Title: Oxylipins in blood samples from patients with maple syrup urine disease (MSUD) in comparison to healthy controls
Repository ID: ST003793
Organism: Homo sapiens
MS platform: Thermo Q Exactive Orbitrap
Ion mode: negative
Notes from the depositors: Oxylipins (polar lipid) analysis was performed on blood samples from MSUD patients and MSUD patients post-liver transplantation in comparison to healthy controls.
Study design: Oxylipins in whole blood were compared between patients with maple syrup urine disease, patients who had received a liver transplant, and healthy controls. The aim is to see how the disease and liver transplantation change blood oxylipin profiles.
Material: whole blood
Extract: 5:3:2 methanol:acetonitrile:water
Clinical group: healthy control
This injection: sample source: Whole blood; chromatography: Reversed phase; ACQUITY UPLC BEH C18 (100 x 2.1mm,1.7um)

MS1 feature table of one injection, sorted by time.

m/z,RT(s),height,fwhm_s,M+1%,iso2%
183.012,261,1.2e5,7,-,-
349.236,262,1.2e5,3,-,-
221.154,262,1.5e5,7,19,-
361.200,262,1.5e5,3,21,-
270.208,262,8.1e4,3,-,-
506.325,262,6.8e4,3,40,-
566.250,262,1.1e5,3,-,-
525.325,262,9.3e4,3,36,-
285.244,262,6.9e4,10,-,-
452.278,263,1.9e5,3,28,-
502.271,263,1.4e5,3,29,35
149.008,263,1.4e5,3,-,-
166.039,263,7.4e4,3,-,-
343.228,263,3.0e5,3,22,-
580.287,263,2.9e5,3,31,-
538.280,263,1.6e5,3,24,-
394.236,263,1.4e5,3,-,-
207.138,264,2.8e5,3,16,-
481.354,264,1.0e5,5,-,-
474.263,264,4.1e5,3,24,-
156.980,264,1.7e5,209,-,-
517.242,264,1.6e5,3,-,-
269.249,264,6.3e4,3,-,-
560.301,264,6.3e4,4,-,-
540.294,265,2.8e5,3,34,15
250.145,265,2.7e5,3,15,-
453.322,265,1.8e5,3,31,-
433.219,265,1.8e5,3,23,-
373.045,265,1.5e5,3,26,-
566.288,265,1.2e5,5,34,-
333.220,265,1.2e5,3,-,-
427.201,265,1.0e5,3,-,-
396.252,265,8.1e4,3,-,-
311.259,265,7.1e4,3,-,-
699.846,265,6.9e4,8,-,-
355.203,265,6.8e4,4,-,-
321.174,265,6.3e4,4,-,-
411.225,265,6.5e4,3,-,-
132.922,265,2.2e5,282,-,-
277.185,266,6.2e4,7,-,-
612.331,267,3.8e5,3,38,8
492.235,267,2.1e5,2,18,-
496.364,267,1.2e5,3,28,-
604.364,267,1.1e5,6,32,-
307.264,267,7.5e4,3,-,-
387.215,267,2.3e5,3,23,-
345.244,267,1.8e5,11,-,-
412.983,267,6.4e4,3,-,-
476.979,268,5.3e5,3,11,-
392.977,268,3.2e5,2,-,-
456.973,268,1.6e5,3,-,-
325.238,268,7.9e4,9,-,-
468.237,268,6.3e4,3,-,-
468.273,268,2.3e5,3,28,-
563.016,268,1.1e5,2,-,-
700.348,268,6.3e4,7,50,-
528.286,268,9.2e4,3,-,-
197.154,268,5.9e4,7,-,-
313.239,269,4.3e5,3,20,-
606.303,269,1.9e5,4,31,-
478.294,269,1.4e5,4,28,-
619.042,269,7.1e4,3,-,-
458.349,269,6.5e4,3,-,-
520.266,269,6.0e4,3,-,-
528.310,270,7.7e4,3,-,-
656.319,270,2.5e5,3,31,-
578.302,270,1.3e5,3,32,25
271.228,270,4.0e5,3,19,-
277.144,271,3.3e5,3,17,-
592.266,271,9.4e4,3,-,-
602.302,271,7.8e4,2,39,-
594.303,271,6.1e4,3,-,-
694.289,272,1.3e5,2,36,-
341.270,272,6.9e4,4,-,-
504.310,272,5.7e5,2,27,-
540.294,272,2.9e5,3,25,-
700.306,272,2.6e5,2,38,-
616.295,272,2.2e5,2,28,-
720.332,272,1.6e5,3,37,-
678.311,272,1.5e5,2,47,103
622.290,272,9.0e4,2,29,44
229.181,272,8.1e4,3,-,-
768.294,272,6.5e4,2,-,-
624.313,272,6.4e4,3,-,-
323.169,272,2.0e5,14,-,-
185.154,272,1.7e5,3,-,-
509.294,272,1.3e5,3,37,-
480.310,272,8.4e4,3,-,-
321.174,272,6.6e4,4,-,-
518.250,273,1.1e5,3,-,-
321.244,273,3.0e5,8,30,-
433.218,273,1.7e5,3,23,-
570.322,273,1.4e5,8,-,-
757.490,274,3.8e5,2,43,12
514.216,274,2.1e5,2,23,-
786.493,274,1.9e5,21,49,-
676.493,274,1.8e5,2,42,-
427.201,274,1.4e5,2,21,-
698.475,274,1.4e5,2,47,-
508.199,274,1.3e5,3,25,-
343.249,274,1.3e5,2,-,-
333.220,274,1.2e5,3,-,-
492.222,274,1.1e5,2,30,-
436.200,274,1.0e5,2,-,-
101.932,274,9.9e4,99,-,-
595.495,274,9.4e4,2,-,-
779.472,274,9.2e4,2,-,-
476.219,274,8.3e4,2,-,-
176.912,274,7.6e4,108,-,-
537.331,274,7.1e4,3,-,-
478.167,274,6.7e4,2,-,-
411.224,274,8.5e4,2,-,-
405.286,274,8.4e4,3,-,-
477.322,274,7.7e4,6,-,-
523.310,274,2.9e5,3,34,-
494.339,274,8.9e4,12,-,-
305.176,274,7.8e4,7,-,-
734.369,275,2.0e5,4,42,-
403.270,275,9.3e4,3,-,-
578.302,275,5.2e5,2,31,32
408.252,275,4.6e5,3,20,-
528.309,275,3.6e5,3,33,-
363.215,275,2.1e5,3,23,-
640.295,275,1.5e5,3,33,-
303.233,275,1.3e5,3,26,-
614.347,275,1.0e5,2,-,-
660.259,275,9.1e4,3,-,-
716.358,275,7.7e4,4,41,-
690.418,275,6.3e4,3,-,-
519.746,275,5.9e4,2,-,-
243.196,275,4.4e5,3,16,-
592.266,275,3.9e5,3,32,-
724.306,275,1.6e5,3,27,-
468.273,275,1.6e5,3,28,-
702.311,275,8.5e4,3,43,-
718.289,275,6.9e4,3,-,-
498.320,275,6.6e4,3,-,-
379.156,276,3.9e5,3,19,-
438.263,276,2.7e5,3,26,-
494.289,276,7.8e4,4,-,-
279.163,276,5.7e5,3,17,5
493.336,276,2.7e5,15,-,-
183.012,276,2.5e5,5,-,-
271.228,276,1.5e5,3,-,-
784.478,276,9.3e4,9,50,-
762.275,276,6.5e4,3,-,-
700.305,277,3.3e5,4,33,-
619.289,277,2.6e5,3,32,-
694.289,277,2.0e5,3,33,-
608.357,277,1.2e5,4,34,-
622.289,277,1.2e5,4,-,-
679.313,277,1.1e5,3,-,-
648.292,277,8.4e4,3,-,-
612.307,277,6.4e4,4,-,-
616.294,277,4.3e5,4,32,-
205.159,277,2.4e5,3,18,-
507.746,277,1.6e5,4,63,-
319.195,277,7.7e4,4,-,-
672.373,277,7.1e4,2,-,-
490.994,277,5.9e4,2,-,-
279.233,278,3.1e5,3,19,-
553.326,278,1.9e5,3,24,-
141.084,278,1.6e5,3,-,-
507.319,278,1.5e5,3,35,-
466.293,278,1.0e5,3,27,-
594.302,278,9.2e4,3,-,-
565.287,278,9.1e4,3,-,-
581.321,278,8.5e4,3,-,-
678.310,278,2.6e5,3,-,-
452.279,278,1.4e5,3,-,-
680.313,278,6.1e4,3,-,-
345.243,278,3.2e5,3,28,-
520.268,278,1.1e5,3,28,-
516.287,278,6.0e4,3,-,-
319.228,279,4.0e5,4,25,-
408.252,279,3.9e5,3,-,-
303.233,279,2.0e5,3,22,-
538.278,279,1.4e5,3,-,-
525.331,279,1.2e5,3,-,-
595.287,279,1.2e5,3,36,-
528.274,279,1.1e5,3,-,-
363.254,279,8.7e4,4,-,-
143.010,279,8.5e4,133,-,-
558.322,279,6.2e4,11,-,-
125.070,279,1.1e5,2,-,-
650.949,279,5.9e4,14,59,-
636.258,280,3.1e5,5,37,-
421.227,280,2.9e5,3,20,-
630.236,280,2.1e5,2,29,-
614.258,280,1.5e5,3,46,-
600.204,280,1.4e5,3,39,-
692.996,280,1.4e5,34,-,-
558.236,280,1.2e5,3,24,-
692.000,280,7.2e4,32,-,-
584.239,280,7.2e4,2,-,-
620.231,280,6.1e4,2,-,-
598.250,280,1.7e5,3,-,-
656.022,280,1.6e5,3,-,-
365.232,280,8.3e4,4,-,-
420.252,280,7.3e4,3,-,-
